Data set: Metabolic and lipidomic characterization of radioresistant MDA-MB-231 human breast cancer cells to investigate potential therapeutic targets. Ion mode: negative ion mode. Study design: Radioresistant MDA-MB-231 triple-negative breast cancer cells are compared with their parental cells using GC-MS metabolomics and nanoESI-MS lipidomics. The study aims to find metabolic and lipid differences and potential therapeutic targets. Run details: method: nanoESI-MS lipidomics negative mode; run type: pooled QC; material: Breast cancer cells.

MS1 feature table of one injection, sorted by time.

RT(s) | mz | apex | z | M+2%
67 | 808.7 | 5.0e3 | - | -
67 | 809.8 | 4.5e3 | - | -
67 | 534.0 | 4.5e3 | - | -
67 | 883.6 | 3.6e3 | - | -
67 | 599.7 | 3.5e3 | - | -
67 | 642.1 | 3.3e3 | - | -
67 | 1069.6 | 3.0e3 | 1 | -
67 | 556.9 | 5.3e3 | - | -
67 | 610.7 | 6.2e3 | - | -
67 | 607.7 | 5.2e3 | - | -
67 | 540.0 | 3.9e3 | - | -
67 | 758.1 | 6.1e3 | - | -
67 | 863.6 | 5.8e3 | - | -
67 | 632.2 | 3.8e3 | - | -
67 | 762.4 | 3.8e3 | 1 | -
67 | 599.9 | 3.6e3 | - | -
67 | 633.2 | 3.5e3 | - | -
67 | 774.6 | 3.5e3 | - | -
67 | 580.6 | 3.3e3 | - | -
67 | 791.4 | 3.0e3 | - | -
67 | 887.6 | 6.8e3 | - | -
67 | 595.7 | 4.5e3 | - | -
67 | 630.7 | 4.3e3 | - | -
67 | 597.5 | 4.0e3 | - | -
67 | 1068.5 | 3.7e3 | 1 | -
67 | 889.6 | 3.6e3 | - | -
67 | 764.5 | 3.2e3 | 1 | -
67 | 507.2 | 3.2e3 | - | -
67 | 1041.4 | 3.1e3 | - | -
67 | 747.6 | 7.4e3 | 1 | -
67 | 630.0 | 3.4e3 | - | -
67 | 598.5 | 3.1e3 | - | -
67 | 538.0 | 6.7e3 | - | -
67 | 539.3 | 5.3e3 | - | -
67 | 579.1 | 4.5e3 | - | -
67 | 776.8 | 2.9e3 | - | -
68 | 861.6 | 4.6e3 | 1 | -
68 | 614.1 | 4.5e3 | - | -
68 | 551.0 | 4.2e3 | - | -
68 | 1066.9 | 4.0e3 | - | -
68 | 1040.4 | 4.0e3 | - | -
68 | 886.2 | 3.9e3 | - | -
68 | 816.5 | 3.7e3 | - | -
68 | 766.5 | 3.5e3 | - | -
68 | 1014.2 | 3.1e3 | - | -
68 | 578.8 | 2.8e3 | - | -
68 | 835.5 | 5.2e3 | - | -
68 | 750.6 | 3.8e3 | - | -
68 | 718.6 | 6.9e3 | 1 | -
68 | 588.0 | 6.4e3 | - | -
68 | 557.3 | 4.4e3 | - | -
68 | 775.6 | 3.6e3 | - | -
68 | 533.4 | 3.5e3 | - | -
68 | 776.5 | 3.3e3 | 1 | -
68 | 820.4 | 2.9e3 | - | -
68 | 612.0 | 7.4e3 | - | -
68 | 863.6 | 5.9e3 | - | -
68 | 759.3 | 5.5e3 | - | -
68 | 818.6 | 5.4e3 | 1 | -
68 | 1067.5 | 4.7e3 | - | -
68 | 818.2 | 4.1e3 | - | -
68 | 833.5 | 3.9e3 | - | -
68 | 566.7 | 3.6e3 | - | -
68 | 617.9 | 3.3e3 | - | -
68 | 1069.9 | 3.1e3 | - | -
68 | 792.4 | 3.1e3 | 1 | -
68 | 748.5 | 6.7e3 | - | -
68 | 590.7 | 3.1e3 | - | -
68 | 634.3 | 2.9e3 | - | -
68 | 1060.7 | 2.9e3 | - | -
68 | 578.1 | 6.8e3 | - | -
68 | 598.2 | 4.0e3 | - | -
68 | 632.2 | 3.6e3 | - | -
68 | 721.7 | 3.6e3 | - | -
68 | 746.6 | 3.3e3 | - | -
68 | 626.2 | 3.3e3 | - | -
68 | 539.0 | 7.2e3 | - | -
68 | 538.8 | 6.1e3 | - | -
68 | 806.8 | 4.1e3 | - | -
68 | 835.1 | 4.0e3 | - | -
68 | 758.5 | 3.9e3 | - | -
68 | 1055.2 | 3.2e3 | - | -
68 | 812.3 | 3.0e3 | - | -
68 | 628.2 | 2.8e3 | - | -
68 | 617.7 | 2.8e3 | - | -
69 | 607.1 | 5.5e3 | - | -
69 | 509.7 | 3.3e3 | - | -
69 | 792.6 | 3.2e3 | - | -
69 | 844.6 | 3.1e3 | - | -
69 | 722.6 | 3.0e3 | - | -
69 | 535.6 | 7.2e3 | - | -
69 | 560.0 | 5.3e3 | - | -
69 | 749.6 | 3.9e3 | - | -
69 | 766.5 | 3.1e3 | - | -
69 | 832.9 | 3.0e3 | - | -
69 | 590.1 | 5.0e3 | - | -
69 | 844.3 | 3.3e3 | - | -
69 | 761.3 | 6.5e3 | - | -
69 | 576.2 | 5.4e3 | - | -
69 | 744.6 | 3.5e3 | - | -
69 | 776.5 | 3.5e3 | - | -
69 | 606.5 | 3.4e3 | - | -
69 | 889.5 | 3.0e3 | - | -
69 | 1087.6 | 2.8e3 | - | -
69 | 558.6 | 7.0e3 | - | -
69 | 559.6 | 5.5e3 | - | -
69 | 556.9 | 5.1e3 | - | -
69 | 613.2 | 4.8e3 | - | -
69 | 833.8 | 3.7e3 | - | -
69 | 508.2 | 2.8e3 | - | -
69 | 599.0 | 2.8e3 | - | -
69 | 610.2 | 7.3e3 | - | -
69 | 808.7 | 5.2e3 | - | -
69 | 606.5 | 5.1e3 | - | -
69 | 789.9 | 4.8e3 | - | -
69 | 784.1 | 4.7e3 | - | -
69 | 747.7 | 6.6e3 | - | -
69 | 600.0 | 5.7e3 | - | -
69 | 615.2 | 4.4e3 | - | -
69 | 1039.6 | 4.3e3 | - | -
69 | 716.5 | 3.1e3 | 1 | -
69 | 839.6 | 3.1e3 | - | -
69 | 865.5 | 3.0e3 | - | -
69 | 511.0 | 5.5e3 | - | -
69 | 550.2 | 5.4e3 | - | -
69 | 591.1 | 4.4e3 | - | -
69 | 557.8 | 4.1e3 | - | -
69 | 762.5 | 3.6e3 | - | -
69 | 1064.4 | 3.4e3 | - | -
69 | 1057.5 | 2.8e3 | - | -
69 | 633.7 | 2.8e3 | - | -
70 | 596.3 | 7.2e3 | - | -
70 | 718.6 | 6.9e3 | - | -
70 | 1061.4 | 3.1e3 | - | -
70 | 764.5 | 3.0e3 | - | -
70 | 595.1 | 6.7e3 | - | -
70 | 790.4 | 5.7e3 | - | -
70 | 836.5 | 5.5e3 | 1 | -
70 | 805.6 | 3.7e3 | - | -
70 | 580.9 | 3.4e3 | - | -
70 | 804.4 | 3.3e3 | - | -
70 | 607.2 | 6.0e3 | - | -
70 | 774.5 | 3.7e3 | - | -
70 | 638.9 | 3.2e3 | - | -
70 | 533.0 | 3.1e3 | - | -
70 | 608.7 | 7.4e3 | - | -
70 | 612.9 | 5.5e3 | - | -
70 | 591.2 | 4.8e3 | - | -
70 | 719.6 | 4.1e3 | 1 | -
70 | 759.0 | 2.9e3 | - | -
70 | 634.9 | 2.9e3 | - | -
70 | 817.9 | 2.8e3 | - | -
70 | 556.7 | 5.4e3 | - | -
70 | 508.8 | 5.4e3 | - | -
70 | 607.8 | 5.3e3 | - | -
70 | 552.2 | 4.0e3 | - | -
70 | 862.7 | 3.2e3 | - | -
70 | 570.2 | 3.2e3 | - | -
70 | 624.3 | 2.9e3 | - | -
70 | 634.3 | 2.8e3 | - | -
70 | 830.6 | 2.8e3 | - | -
70 | 810.0 | 4.7e3 | 1 | -
70 | 540.2 | 4.0e3 | - | -
70 | 1041.6 | 3.7e3 | - | -
70 | 642.2 | 3.6e3 | 1 | -
70 | 600.2 | 3.0e3 | - | -
70 | 575.5 | 2.9e3 | - | -
70 | 1038.0 | 2.8e3 | - | -
70 | 567.2 | 5.4e3 | - | -
70 | 552.1 | 4.9e3 | - | -
70 | 809.9 | 4.2e3 | - | -
70 | 807.9 | 7.5e3 | - | -
70 | 816.8 | 3.0e3 | - | -
70 | 783.3 | 3.0e3 | - | -
71 | 808.1 | 7.2e3 | - | -
71 | 607.0 | 6.2e3 | - | -
71 | 577.8 | 4.6e3 | - | -
71 | 551.1 | 4.0e3 | - | -
71 | 624.0 | 3.6e3 | 1 | -
71 | 1064.5 | 3.4e3 | - | -
71 | 632.5 | 3.3e3 | - | -
71 | 844.3 | 3.2e3 | - | -
71 | 820.5 | 3.1e3 | - | -
71 | 721.5 | 3.0e3 | - | -
71 | 777.5 | 2.9e3 | 1 | -
71 | 783.8 | 4.3e3 | - | -
71 | 617.1 | 4.2e3 | - | -
71 | 832.3 | 3.2e3 | - | -
71 | 789.6 | 5.3e3 | - | -
71 | 805.6 | 4.4e3 | - | -
71 | 766.5 | 4.3e3 | - | -
71 | 833.6 | 4.0e3 | - | -
71 | 883.5 | 3.1e3 | - | -
71 | 619.2 | 2.9e3 | - | -
71 | 625.4 | 2.8e3 | - | -
71 | 819.4 | 4.3e3 | - | -
71 | 615.0 | 3.9e3 | - | -
71 | 533.2 | 3.4e3 | - | -
71 | 624.4 | 3.3e3 | - | -
71 | 599.6 | 3.0e3 | - | -
71 | 641.9 | 2.9e3 | - | -
71 | 506.9 | 2.9e3 | - | -
71 | 1037.2 | 2.8e3 | - | -
71 | 640.0 | 3.6e3 | - | -
71 | 750.7 | 3.1e3 | - | -
71 | 1088.4 | 3.1e3 | 1 | -
71 | 759.7 | 7.0e3 | - | -
71 | 568.2 | 6.4e3 | - | -
71 | 534.2 | 4.9e3 | - | -
71 | 580.3 | 4.7e3 | - | -
71 | 888.5 | 3.7e3 | - | -
71 | 812.3 | 3.0e3 | - | -
71 | 1068.6 | 2.8e3 | - | -
71 | 612.1 | 6.5e3 | - | -
71 | 761.5 | 5.9e3 | - | -
71 | 863.6 | 5.7e3 | 1 | -
71 | 509.3 | 5.1e3 | - | -
71 | 1063.7 | 4.2e3 | 1 | -
71 | 577.2 | 3.5e3 | - | -
71 | 508.2 | 2.8e3 | - | -
71 | 590.4 | 3.7e3 | - | -
71 | 1013.1 | 2.9e3 | - | -
72 | 818.4 | 6.9e3 | - | -
72 | 568.2 | 6.5e3 | 1 | -
72 | 549.0 | 3.2e3 | - | -
72 | 722.6 | 2.8e3 | - | -
72 | 747.6 | 7.4e3 | - | -
72 | 511.1 | 6.5e3 | - | -
72 | 888.6 | 4.8e3 | 1 | -
72 | 1089.9 | 3.4e3 | - | -
72 | 789.8 | 4.7e3 | - | -
72 | 861.6 | 4.4e3 | 1 | -
72 | 831.4 | 3.8e3 | - | -
72 | 578.8 | 3.5e3 | - | -
72 | 1015.5 | 3.0e3 | - | -
72 | 565.8 | 7.4e3 | - | -
72 | 539.2 | 6.4e3 | 1 | -
72 | 558.2 | 4.4e3 | - | -
72 | 576.1 | 4.1e3 | - | -
72 | 791.3 | 3.5e3 | - | -
72 | 811.1 | 2.9e3 | - | -
72 | 633.9 | 2.9e3 | - | -
72 | 581.7 | 2.9e3 | - | -
72 | 718.6 | 6.1e3 | 1 | -
72 | 511.4 | 4.7e3 | - | -
72 | 640.0 | 3.5e3 | - | -
72 | 1012.5 | 3.4e3 | - | -
72 | 1039.6 | 3.1e3 | - | -
72 | 1070.0 | 3.0e3 | - | -
72 | 1087.6 | 2.9e3 | - | -
72 | 774.6 | 4.4e3 | - | -
72 | 749.6 | 4.2e3 | - | -
72 | 632.8 | 4.1e3 | - | -
72 | 1067.0 | 3.7e3 | - | -
72 | 1040.6 | 3.5e3 | 1 | -
72 | 721.6 | 2.8e3 | - | -
72 | 592.1 | 5.9e3 | - | -
72 | 568.7 | 4.3e3 | - | -
72 | 790.0 | 4.0e3 | 1 | -
72 | 618.1 | 3.7e3 | - | -
72 | 750.5 | 3.7e3 | - | -
72 | 1042.5 | 3.6e3 | - | -
72 | 632.6 | 3.5e3 | - | -
72 | 643.1 | 2.9e3 | - | -
72 | 844.6 | 2.9e3 | - | -
72 | 578.1 | 6.1e3 | - | -
72 | 818.6 | 5.8e3 | - | -
72 | 509.8 | 3.8e3 | - | -
72 | 775.6 | 3.6e3 | - | -
72 | 817.4 | 2.8e3 | - | -
73 | 595.2 | 6.1e3 | - | -
73 | 593.4 | 5.2e3 | - | -
73 | 607.7 | 5.0e3 | - | -
73 | 719.6 | 4.3e3 | - | -
73 | 1067.4 | 4.0e3 | - | -
73 | 764.3 | 3.0e3 | - | -
73 | 618.2 | 3.6e3 | - | -
73 | 558.8 | 7.5e3 | - | -
73 | 818.4 | 6.1e3 | - | -
73 | 590.2 | 6.0e3 | - | -
73 | 606.7 | 5.3e3 | - | -
73 | 533.9 | 3.9e3 | - | -
73 | 810.3 | 3.8e3 | - | -
73 | 598.4 | 3.2e3 | - | -
73 | 1036.3 | 3.2e3 | - | -
73 | 789.4 | 6.6e3 | - | -
73 | 580.0 | 4.7e3 | - | -
73 | 508.4 | 2.9e3 | - | -
73 | 613.2 | 4.7e3 | - | -
73 | 833.5 | 4.3e3 | - | -
73 | 600.4 | 3.4e3 | - | -
73 | 569.2 | 3.4e3 | - | -
73 | 539.7 | 3.2e3 | - | -
73 | 600.0 | 5.0e3 | - | -
73 | 1014.5 | 2.8e3 | - | -
73 | 1014.8 | 2.8e3 | - | -
73 | 630.8 | 4.6e3 | - | -
73 | 812.6 | 3.5e3 | - | -
73 | 1039.4 | 3.4e3 | - | -
73 | 641.0 | 3.1e3 | - | -
74 | 568.1 | 6.5e3 | - | -
74 | 861.6 | 4.5e3 | 1 | -
74 | 616.6 | 4.5e3 | - | -
74 | 551.2 | 4.1e3 | - | -
74 | 615.4 | 4.1e3 | - | -
74 | 626.1 | 3.2e3 | - | -
74 | 785.0 | 5.1e3 | - | -
74 | 576.0 | 4.5e3 | - | -
74 | 540.1 | 4.1e3 | - | -
74 | 791.5 | 3.7e3 | - | -
74 | 1068.5 | 3.6e3 | - | -
74 | 550.1 | 4.9e3 | - | -
74 | 784.6 | 4.7e3 | - | -
74 | 597.3 | 4.2e3 | - | -
74 | 1014.6 | 2.9e3 | - | -
74 | 887.5 | 6.4e3 | - | -
74 | 560.4 | 4.7e3 | - | -
74 | 834.4 | 4.0e3 | - | -
74 | 1066.0 | 3.8e3 | - | -
74 | 857.6 | 2.9e3 | - | -
74 | 582.9 | 7.5e3 | - | -
74 | 835.7 | 5.6e3 | 1 | -
74 | 534.5 | 4.6e3 | - | -
74 | 606.4 | 3.8e3 | - | -
74 | 889.6 | 3.5e3 | - | -
74 | 576.9 | 3.1e3 | - | -
74 | 644.1 | 3.0e3 | - | -
74 | 592.2 | 6.4e3 | 1 | -
74 | 609.9 | 6.1e3 | - | -
74 | 835.6 | 5.4e3 | 1 | -
74 | 831.6 | 4.1e3 | - | -
74 | 549.8 | 3.8e3 | - | -
74 | 721.6 | 3.4e3 | - | -
74 | 764.4 | 3.4e3 | - | -
74 | 746.6 | 3.1e3 | - | -
74 | 751.6 | 3.0e3 | - | -
74 | 512.0 | 2.8e3 | - | -
74 | 556.2 | 2.8e3 | - | -
74 | 539.1 | 7.4e3 | 1 | -
74 | 609.1 | 7.1e3 | - | -
74 | 757.8 | 4.7e3 | - | -
74 | 784.2 | 4.3e3 | - | -
74 | 614.4 | 4.2e3 | - | -
74 | 550.4 | 4.1e3 | - | -
74 | 776.7 | 3.6e3 | - | -
74 | 510.1 | 3.6e3 | - | -
74 | 776.5 | 3.5e3 | - | -
74 | 883.6 | 3.1e3 | - | -
74 | 745.6 | 3.1e3 | - | -
74 | 624.3 | 3.0e3 | - | -
74 | 773.6 | 2.8e3 | - | -
74 | 583.3 | 6.9e3 | - | -
74 | 596.5 | 5.9e3 | - | -
74 | 588.3 | 5.9e3 | 1 | -
74 | 722.6 | 4.5e3 | - | -
74 | 581.1 | 4.0e3 | - | -
74 | 775.6 | 3.9e3 | - | -
74 | 837.6 | 3.4e3 | - | -
75 | 887.7 | 7.5e3 | - | -
75 | 588.1 | 6.1e3 | - | -
75 | 611.8 | 5.7e3 | - | -
75 | 557.0 | 5.5e3 | - | -
75 | 558.2 | 5.2e3 | - | -
75 | 810.4 | 4.4e3 | - | -
75 | 1063.1 | 2.9e3 | - | -
75 | 807.6 | 7.2e3 | - | -
75 | 611.2 | 6.3e3 | - | -
75 | 559.8 | 5.4e3 | - | -
75 | 614.0 | 5.0e3 | - | -
75 | 637.0 | 4.3e3 | - | -
75 | 618.2 | 3.6e3 | - | -
75 | 1030.3 | 3.0e3 | 1 | -
75 | 778.5 | 3.0e3 | - | -
75 | 610.6 | 7.5e3 | - | -
75 | 790.5 | 7.0e3 | - | -
75 | 818.4 | 6.0e3 | - | -
75 | 748.6 | 5.8e3 | - | -
75 | 784.1 | 4.8e3 | - | -
75 | 589.3 | 4.7e3 | - | -
75 | 809.9 | 4.4e3 | - | -
75 | 593.6 | 4.3e3 | - | -
75 | 606.3 | 4.3e3 | - | -
75 | 1088.5 | 3.5e3 | - | -
75 | 805.3 | 3.4e3 | - | -
75 | 863.6 | 6.1e3 | - | -
75 | 511.2 | 4.7e3 | - | -
75 | 834.5 | 4.0e3 | - | -
75 | 1063.6 | 3.6e3 | - | -
75 | 579.3 | 3.2e3 | - | -
75 | 532.9 | 2.9e3 | - | -
75 | 598.4 | 2.9e3 | - | -
75 | 747.4 | 6.7e3 | - | -
75 | 1040.6 | 4.3e3 | - | -
75 | 806.4 | 3.6e3 | - | -
75 | 792.5 | 3.6e3 | 1 | -
75 | 832.3 | 3.5e3 | - | -
75 | 1013.5 | 3.0e3 | - | -
75 | 1068.2 | 4.2e3 | - | -
75 | 750.6 | 4.0e3 | - | -
75 | 630.9 | 4.0e3 | - | -
